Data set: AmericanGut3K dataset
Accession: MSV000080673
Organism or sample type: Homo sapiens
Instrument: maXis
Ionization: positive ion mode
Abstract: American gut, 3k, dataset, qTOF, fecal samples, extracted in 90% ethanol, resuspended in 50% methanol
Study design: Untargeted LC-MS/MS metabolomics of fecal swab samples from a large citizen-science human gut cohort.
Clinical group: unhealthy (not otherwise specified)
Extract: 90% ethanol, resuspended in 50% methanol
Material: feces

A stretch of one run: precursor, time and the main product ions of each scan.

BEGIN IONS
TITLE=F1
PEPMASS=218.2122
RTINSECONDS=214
84.961 3
106.088 2
136.934 3
155.072 3
159.085 2
160.014 3
194.943 3
199.114 3
200.199 2
201.207 2
205.097 3
218.213 100
END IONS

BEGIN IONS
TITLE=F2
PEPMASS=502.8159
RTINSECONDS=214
77.000 7
80.057 5
89.062 100
124.083 5
131.071 10
132.075 6
133.089 92
134.090 10
144.080 17
146.098 5
166.095 25
175.097 10
177.112 63
188.104 35
199.125 29
210.125 11
221.141 38
232.134 8
243.154 21
245.144 5
254.144 7
265.158 5
283.176 6
287.184 7
290.138 5
353.219 8
427.122 5
461.294 6
481.260 5
484.656 5
491.778 8
494.295 6
494.810 8
501.263 69
502.811 10
END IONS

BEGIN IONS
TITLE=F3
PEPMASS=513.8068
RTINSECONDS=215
89.062 100
122.072 11
123.106 9
133.087 85
144.079 31
166.091 13
177.110 34
188.103 31
199.126 9
210.116 15
220.074 8
221.136 23
232.130 49
232.170 9
237.064 9
254.144 35
260.992 10
265.160 19
265.189 8
276.163 13
295.701 11
353.213 10
405.262 9
420.219 9
494.311 12
502.819 16
503.314 23
505.289 28
505.794 44
506.299 14
513.806 57
END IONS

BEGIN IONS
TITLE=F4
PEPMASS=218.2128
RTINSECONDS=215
84.960 3
88.076 3
98.990 5
106.066 4
109.102 4
132.002 4
134.904 3
154.937 5
158.961 3
160.992 4
164.998 3
166.944 3
169.016 4
177.015 4
177.983 5
186.934 7
199.199 4
200.197 9
209.049 4
218.213 100
END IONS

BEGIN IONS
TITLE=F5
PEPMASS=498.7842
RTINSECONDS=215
89.063 100
102.072 26
103.038 13
103.071 14
113.068 13
131.071 32
133.086 69
144.077 27
155.097 20
159.046 16
166.082 15
177.115 47
190.047 15
199.126 26
210.119 26
217.101 14
221.139 42
232.130 15
239.120 13
243.157 24
254.145 17
261.140 31
264.138 20
273.038 14
305.171 22
327.216 21
327.674 14
365.159 16
388.014 14
389.116 13
417.243 18
457.259 14
479.290 15
484.296 13
490.765 24
495.780 15
END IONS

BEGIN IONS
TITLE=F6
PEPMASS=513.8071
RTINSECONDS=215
87.045 10
89.062 100
90.066 10
113.060 10
117.094 9
133.087 97
144.079 30
155.101 16
166.091 38
177.116 58
188.103 16
199.120 12
203.130 10
210.117 42
221.139 34
232.128 27
254.141 40
265.167 14
276.159 21
397.246 8
439.747 8
456.521 8
494.298 14
502.818 17
503.322 19
505.297 65
505.796 42
506.295 11
511.325 11
513.802 67
END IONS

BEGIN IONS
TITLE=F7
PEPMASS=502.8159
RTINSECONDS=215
87.047 9
89.062 100
90.066 5
103.041 7
120.084 6
131.074 9
133.087 88
134.092 13
144.079 13
155.100 10
166.093 28
175.094 8
177.114 45
188.108 17
196.091 7
199.100 7
199.129 14
210.087 5
210.116 10
221.139 43
224.081 6
243.153 28
265.167 13
309.194 14
327.202 6
455.171 5
472.258 7
479.236 7
494.299 5
501.267 17
END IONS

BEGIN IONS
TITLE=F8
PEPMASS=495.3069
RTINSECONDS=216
80.057 15
87.047 23
89.062 100
102.070 7
103.040 6
124.082 6
133.087 95
134.093 5
146.063 7
146.093 13
155.101 16
158.087 6
164.101 8
166.094 10
167.092 6
168.105 7
177.113 74
178.120 5
199.124 20
212.139 6
221.142 26
223.871 6
243.152 42
265.165 15
271.039 6
301.118 6
323.174 5
350.255 6
393.083 5
406.240 6
419.172 7
463.272 5
483.268 6
483.787 7
487.768 5
490.587 7
END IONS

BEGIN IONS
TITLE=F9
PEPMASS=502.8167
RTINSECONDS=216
80.058 20
89.061 91
90.064 7
102.070 7
103.041 9
119.074 7
122.064 11
131.072 8
133.088 100
140.075 6
143.012 6
144.077 10
146.093 6
153.032 5
155.103 25
166.092 24
177.113 71
184.105 5
199.128 12
210.116 7
212.138 7
221.136 26
232.132 9
235.121 8
252.165 9
265.167 20
287.181 9
311.183 5
353.214 8
354.221 5
433.327 7
464.995 5
494.298 11
501.261 24
END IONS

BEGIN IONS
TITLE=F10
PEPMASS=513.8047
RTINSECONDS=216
80.059 11
87.045 35
88.948 11
89.062 67
133.086 100
134.089 10
166.093 29
173.082 10
177.113 55
188.107 27
210.119 11
221.138 19
228.138 10
232.134 34
237.096 11
261.130 11
268.079 10
276.153 16
298.167 14
339.724 9
349.183 10
450.271 11
494.303 19
503.322 14
505.215 11
505.292 27
505.716 10
505.811 10
512.190 11
512.278 9
END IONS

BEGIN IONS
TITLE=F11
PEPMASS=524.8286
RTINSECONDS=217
87.046 7
89.062 100
102.069 9
124.084 9
133.087 96
134.088 6
144.076 10
155.099 14
166.090 22
175.097 6
177.114 83
178.121 8
188.107 32
199.131 22
210.116 8
221.143 30
230.149 7
232.129 13
240.131 5
243.152 15
254.145 6
265.164 16
276.156 10
287.177 5
309.197 5
415.264 5
516.312 11
516.817 5
520.265 8
522.251 6
523.200 5
523.273 68
END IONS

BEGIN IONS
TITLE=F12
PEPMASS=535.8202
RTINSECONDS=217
87.047 13
89.061 100
102.069 9
133.087 69
144.078 24
166.091 12
175.102 11
177.114 31
188.105 34
197.108 7
199.100 12
210.120 24
221.139 21
232.134 12
233.073 7
243.157 11
254.145 21
276.157 18
277.097 7
296.191 7
298.164 7
298.287 7
305.159 7
309.694 9
331.167 9
407.094 7
516.320 10
516.812 17
524.820 31
525.323 12
527.305 65
527.807 22
533.845 7
535.820 77
END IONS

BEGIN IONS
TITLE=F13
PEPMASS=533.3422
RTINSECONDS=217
89.063 98
90.068 18
102.069 10
124.083 16
131.072 13
133.087 100
144.075 11
166.090 33
173.076 9
177.112 58
188.104 33
193.049 19
210.116 42
221.135 18
232.129 22
254.143 46
265.168 12
271.127 9
276.156 15
479.230 9
505.283 9
516.325 11
516.796 12
524.765 11
524.827 45
525.331 32
527.307 74
527.812 25
531.269 32
531.776 15
533.335 17
END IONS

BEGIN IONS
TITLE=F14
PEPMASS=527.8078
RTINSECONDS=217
87.045 7
89.062 100
91.072 5
98.065 5
105.069 5
133.088 69
134.089 8
146.097 9
147.110 5
155.100 16
166.091 22
175.098 5
177.115 56
188.105 27
189.105 5
199.126 12
210.118 22
221.132 13
232.116 9
243.149 9
252.168 9
276.160 10
277.187 5
283.173 8
298.672 6
309.180 6
313.193 6
320.183 6
340.213 5
390.002 5
472.287 5
516.820 5
524.783 7
525.290 9
526.283 9
END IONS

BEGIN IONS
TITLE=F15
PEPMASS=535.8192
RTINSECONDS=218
87.046 15
89.062 90
90.064 9
133.088 100
144.077 21
166.091 21
175.093 9
177.111 32
178.114 9
188.107 32
210.118 32
221.139 35
232.065 9
232.129 28
243.153 9
254.146 25
265.160 9
276.160 23
349.194 10
505.290 9
516.312 9
521.069 8
524.827 25
524.899 9
525.332 37
525.833 10
527.306 75
527.807 33
528.312 19
533.852 15
534.270 16
535.817 85
END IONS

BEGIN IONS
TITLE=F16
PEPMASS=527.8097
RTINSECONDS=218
89.061 94
90.064 17
99.078 9
102.066 17
122.021 9
124.081 16
133.089 100
134.102 9
135.094 9
143.950 15
144.083 18
147.069 18
155.103 21
166.091 25
175.097 22
177.113 54
187.096 9
188.107 26
210.123 9
221.138 20
232.135 15
232.216 11
254.144 32
265.162 9
281.120 11
309.186 14
409.157 12
431.518 9
435.211 9
504.659 9
505.289 13
516.244 10
516.818 10
520.767 9
523.914 9
525.281 15
END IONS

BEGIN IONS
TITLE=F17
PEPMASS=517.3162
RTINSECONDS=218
80.058 42
89.062 88
102.068 13
103.040 17
113.059 10
115.079 14
124.081 14
131.074 10
133.088 84
134.091 8
135.096 7
136.107 7
146.095 7
155.099 27
160.958 7
166.091 8
177.114 100
193.050 9
199.126 8
199.144 7
206.122 8
208.149 10
221.139 27
232.131 7
233.136 7
243.150 24
263.157 12
264.132 7
265.168 11
323.234 9
361.222 8
396.916 7
478.066 8
485.069 7
512.277 10
514.282 11
END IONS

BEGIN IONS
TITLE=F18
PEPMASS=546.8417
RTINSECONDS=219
80.056 6
87.049 14
89.062 99
133.087 100
144.077 16
155.100 11
166.093 26
177.112 37
188.111 11
210.119 13
221.142 22
230.158 10
232.129 20
239.127 6
243.152 16
254.153 8
261.148 7
290.126 6
329.219 6
353.220 5
411.875 6
505.068 6
525.326 6
538.331 6
545.239 12
545.288 92
546.835 8
END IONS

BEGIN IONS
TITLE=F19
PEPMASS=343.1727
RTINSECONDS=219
158.932 6
163.069 12
199.085 9
201.065 6
213.053 10
226.012 7
227.874 8
251.078 7
253.878 11
285.095 6
316.135 9
325.214 10
326.048 6
341.044 7
341.245 7
343.174 100
END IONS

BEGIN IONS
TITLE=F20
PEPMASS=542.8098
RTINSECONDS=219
89.060 100
102.070 18
103.070 12
124.080 20
133.090 67
134.092 12
143.108 12
151.067 14
173.085 18
177.114 49
188.097 11
199.121 13
200.138 13
230.752 17
239.157 12
250.141 19
261.132 18
302.687 13
304.132 10
323.179 10
327.060 10
327.175 16
349.186 10
367.190 11
375.202 12
397.252 11
472.310 11
478.298 11
486.909 15
487.904 14
498.518 10
516.316 11
524.165 11
534.296 16
541.223 14
542.806 36
END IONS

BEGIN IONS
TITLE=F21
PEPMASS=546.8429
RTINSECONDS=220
75.075 6
80.055 7
87.046 16
89.061 100
103.039 6
133.087 76
166.093 20
175.094 9
177.114 68
178.119 9
188.103 11
197.959 7
199.129 22
210.118 22
221.139 35
232.123 14
243.151 6
265.170 14
283.177 8
342.702 7
361.211 7
393.210 9
394.031 8
441.286 6
450.225 6
485.296 10
508.058 7
516.314 8
538.337 13
538.829 13
544.799 9
545.285 43
546.847 8
END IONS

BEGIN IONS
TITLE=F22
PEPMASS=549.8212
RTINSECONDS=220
80.058 6
87.045 8
89.062 78
124.080 10
133.088 100
155.103 33
166.092 28
177.112 34
178.116 9
188.104 20
199.126 10
202.984 6
210.121 39
221.137 17
222.139 6
232.132 23
243.150 19
244.078 6
254.145 8
265.166 6
276.157 9
287.176 8
298.171 7
309.186 11
321.152 6
342.700 6
371.967 5
547.270 6
547.356 9
END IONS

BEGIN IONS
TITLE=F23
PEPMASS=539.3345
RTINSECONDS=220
80.057 15
87.048 9
89.061 100
90.067 6
102.068 6
121.104 6
124.080 10
129.078 5
133.087 76
146.099 14
155.066 8
155.100 30
156.107 7
172.081 6
177.112 76
199.128 47
221.137 42
222.137 6
223.061 8
228.159 7
239.149 9
243.122 6
243.152 18
254.131 6
265.162 11
276.156 7
283.171 10
327.209 10
465.166 6
483.096 7
519.238 6
526.604 6
527.802 8
531.326 7
531.814 14
537.319 10
END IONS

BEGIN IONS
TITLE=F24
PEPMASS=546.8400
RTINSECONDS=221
79.057 4
80.056 4
87.043 4
89.063 57
107.073 5
131.070 7
133.087 100
148.935 4
155.097 10
166.093 10
175.104 9
177.112 44
178.122 4
188.107 16
199.124 15
221.134 7
243.154 7
254.145 7
261.132 4
265.171 15
266.171 4
269.157 4
276.157 8
287.173 5
300.211 4
341.001 4
375.205 5
436.151 4
480.965 5
496.603 4
524.846 7
538.336 5
545.282 8
546.836 13
END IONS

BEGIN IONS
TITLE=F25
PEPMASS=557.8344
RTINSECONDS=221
87.047 25
89.062 78
102.067 11
103.042 8
133.088 100
146.095 10
155.103 16
166.085 10
175.098 8
177.113 41
188.103 23
199.126 23
210.116 14
211.123 13
221.143 38
222.155 8
232.128 14
243.157 12
278.973 7
295.695 9
309.191 11
473.216 7
481.171 7
481.302 7
525.352 12
530.317 7
546.841 12
547.345 18
549.319 16
549.811 6
555.353 9
557.830 40
END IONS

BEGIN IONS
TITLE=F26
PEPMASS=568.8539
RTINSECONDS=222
82.879 4
87.047 11
89.062 81
115.076 5
131.067 6
133.087 100
134.091 8
144.076 7
155.103 12
166.092 14
175.096 9
177.114 66
188.100 15
199.126 13
200.135 6
208.142 7
210.118 27
221.139 47
222.134 6
232.132 15
243.151 6
247.105 5
251.146 6
252.170 6
254.141 10
265.167 16
276.156 6
296.196 6
298.674 5
309.195 5
353.218 11
397.195 5
560.342 8
560.836 8
567.298 47
568.859 18
END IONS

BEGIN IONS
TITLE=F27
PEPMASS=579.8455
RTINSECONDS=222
89.062 33
124.082 20
133.087 85
144.079 12
166.093 17
177.112 42
188.109 19
199.128 14
210.119 32
232.133 28
243.167 11
252.165 9
254.147 10
295.694 10
296.194 11
298.173 20
309.187 12
331.175 10
464.283 11
560.344 12
568.857 20
569.349 9
569.862 20
570.353 9
571.338 78
571.833 39
572.338 23
572.836 13
577.367 24
579.845 100
END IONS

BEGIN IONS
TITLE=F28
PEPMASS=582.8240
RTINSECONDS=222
89.062 22
133.088 25
135.090 7
144.075 17
159.107 6
166.091 15
177.114 17
188.106 17
210.120 11
232.128 12
237.081 9
254.140 10
276.155 17
298.164 6
309.190 5
320.180 5
342.188 5
393.209 5
417.246 6
464.286 8
525.136 4
542.949 5
549.329 7
549.810 8
569.327 6
571.335 31
571.836 8
572.330 17
579.301 5
579.850 49
580.344 21
580.842 15
580.881 6
581.317 7
582.828 100
END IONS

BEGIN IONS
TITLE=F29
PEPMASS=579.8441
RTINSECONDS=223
80.058 13
87.048 12
89.062 100
90.065 18
102.055 9
102.071 22
131.067 10
133.089 67
133.877 10
144.078 26
146.098 16
166.090 13
177.115 76
179.017 12
188.104 11
195.096 13
199.127 13
210.115 20
221.140 28
243.154 19
254.146 20
255.126 9
265.165 12
274.178 13
276.158 17
320.034 13
339.036 9
518.435 9
560.348 12
568.852 40
569.362 12
571.336 75
571.833 11
577.368 13
579.845 87
END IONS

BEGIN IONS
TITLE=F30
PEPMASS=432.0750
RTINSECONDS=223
135.102 7
137.136 6
147.016 6
147.048 9
163.035 8
165.028 7
167.032 7
168.028 5
180.016 7
187.037 6
205.773 7
207.761 6
224.042 25
225.923 5
228.053 6
242.927 5
250.017 22
250.985 7
262.945 5
268.027 56
269.039 7
270.033 10
311.061 8
324.066 12
352.062 17
359.933 8
368.067 6
370.020 8
370.074 100
371.076 18
372.072 11
401.203 5
414.068 23
415.077 6
430.235 5
432.073 65
END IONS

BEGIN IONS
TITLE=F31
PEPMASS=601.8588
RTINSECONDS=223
89.062 42
117.093 6
122.063 6
133.088 51
134.089 8
144.080 6
166.093 10
177.115 28
188.106 13
199.127 5
210.121 12
221.143 13
232.133 7
243.153 6
254.147 6
276.156 10
295.682 6
298.174 5
306.072 5
353.228 5
568.853 5
582.364 7
590.868 27
591.367 9
591.872 13
592.380 10
593.346 46
593.850 24
594.345 5
594.844 7
599.261 5
599.385 15
599.879 12
601.858 100
END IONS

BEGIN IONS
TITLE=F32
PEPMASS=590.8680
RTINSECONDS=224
80.059 15
87.048 15
89.061 100
124.086 8
133.087 71
144.078 11
146.094 11
155.099 15
166.092 33
177.113 43
178.121 11
188.104 16
191.069 6
199.100 14
199.122 7
210.121 9
221.141 29
223.065 6
230.153 11
232.129 8
243.157 8
254.147 9
265.164 10
295.690 10
309.195 8
331.187 8
333.188 8
393.214 10
450.288 8
469.061 8
547.365 7
567.307 8
581.933 10
582.353 16
589.312 44
590.861 13
END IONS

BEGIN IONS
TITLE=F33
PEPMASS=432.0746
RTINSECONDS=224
133.085 9
153.100 7
166.990 6
167.021 7
175.080 6
177.027 6
178.030 6
181.050 15
181.089 6
191.035 7
221.142 8
224.037 10
228.981 8
232.126 6
237.060 8
250.019 10
267.174 6
268.028 72
274.171 7
278.069 8
287.065 6
293.059 11
294.057 6
309.033 6
311.070 6
314.086 6
334.164 6
352.052 12
370.076 100
371.088 13
372.050 6
372.081 9
385.440 7
414.055 9
426.005 6
432.071 47
END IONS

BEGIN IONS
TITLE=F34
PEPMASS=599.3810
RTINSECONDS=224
87.046 27
89.063 83
102.068 18
103.041 10
124.082 14
133.088 100
144.081 25
171.107 13
177.119 20
188.102 24
210.119 27
232.132 25
243.144 12
254.144 26
265.926 11
295.695 11
318.213 12
330.808 11
497.233 12
547.328 11
571.839 12
590.869 63
591.367 24
593.353 61
593.848 30
594.895 15
597.299 13
597.833 12
599.377 79
END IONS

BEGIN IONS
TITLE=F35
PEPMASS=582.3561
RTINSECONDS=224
80.057 8
87.046 25
89.062 92
102.071 5
113.063 7
124.080 4
131.073 16
133.087 100
134.095 6
146.093 8
155.100 12
156.102 4
177.113 80
178.117 6
188.106 5
190.130 7
196.139 5
199.126 28
200.131 4
208.131 6
221.140 26
237.075 5
239.144 5
243.130 8
243.156 14
265.161 8
283.149 6
309.191 11
452.762 7
558.006 5
559.310 5
562.264 5
571.329 7
579.318 7
579.852 10
580.307 5
END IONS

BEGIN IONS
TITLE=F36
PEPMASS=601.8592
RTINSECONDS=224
89.063 95
102.071 14
133.087 96
134.090 17
166.092 58
177.112 92
199.094 14
199.126 46
203.133 13
205.067 18
221.145 44
232.131 38
243.159 24
254.146 30
274.166 14
276.157 25
298.171 16
325.168 16
365.147 15
428.257 15
442.053 19
481.315 14
582.845 15
590.868 37
591.388 31
591.866 18
593.348 100
593.837 31
594.858 13
598.911 14
599.383 41
599.882 32
601.852 96
END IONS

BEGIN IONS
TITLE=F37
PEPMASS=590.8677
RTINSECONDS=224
80.060 13
89.062 100
102.067 16
103.041 17
124.082 13
133.088 80
146.092 18
155.102 21
166.093 26
175.098 11
177.116 58
178.115 16
188.107 16
195.079 10
210.101 12
210.123 36
221.137 35
232.135 15
254.140 10
265.168 10
266.171 19
276.160 15
340.213 10
346.868 15
426.189 10
462.234 13
506.316 10
507.273 10
548.817 12
552.954 14
582.280 13
582.348 12
587.772 12
588.326 11
589.309 52
590.861 33
END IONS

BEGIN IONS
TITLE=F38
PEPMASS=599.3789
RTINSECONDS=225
89.063 59
102.069 12
121.104 11
124.082 21
133.088 100
144.078 25
168.111 14
175.101 11
177.116 29
188.101 13
191.073 16
199.130 11
210.116 22
221.137 13
240.118 19
243.125 10
243.144 11
252.159 10
254.140 18
276.155 29
309.190 11
317.714 12
331.180 11
342.701 12
382.738 16
435.228 11
474.282 11
582.347 26
590.802 12
590.869 20
591.367 25
591.874 16
593.347 48
593.987 11
596.343 18
596.800 17
END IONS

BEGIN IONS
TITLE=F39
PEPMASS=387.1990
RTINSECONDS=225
80.053 5
90.065 5
116.074 4
121.997 6
140.997 7
163.145 4
170.905 5
174.005 7
184.886 5
190.123 5
199.148 5
203.138 6
223.060 4
249.109 3
265.155 6
267.014 5
271.091 6
299.090 6
299.180 5
301.154 4
321.206 5
327.177 4
347.120 3
351.187 5
364.669 6
365.183 5
366.173 3
371.232 4
385.177 3
385.223 3
385.301 3
387.199 100
END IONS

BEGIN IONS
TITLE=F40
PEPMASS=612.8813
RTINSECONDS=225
87.046 22
89.062 75
133.087 100
134.089 20
144.079 22
149.137 8
155.097 7
166.091 30
175.098 8
177.115 64
183.885 10
188.109 16
201.110 7
210.117 7
213.036 7
221.139 24
230.154 18
239.151 9
243.153 11
254.136 8
265.167 28
274.697 11
276.160 18
397.250 11
401.256 8
461.010 7
483.267 9
601.868 7
604.389 8
609.859 19
611.324 77
612.881 32
END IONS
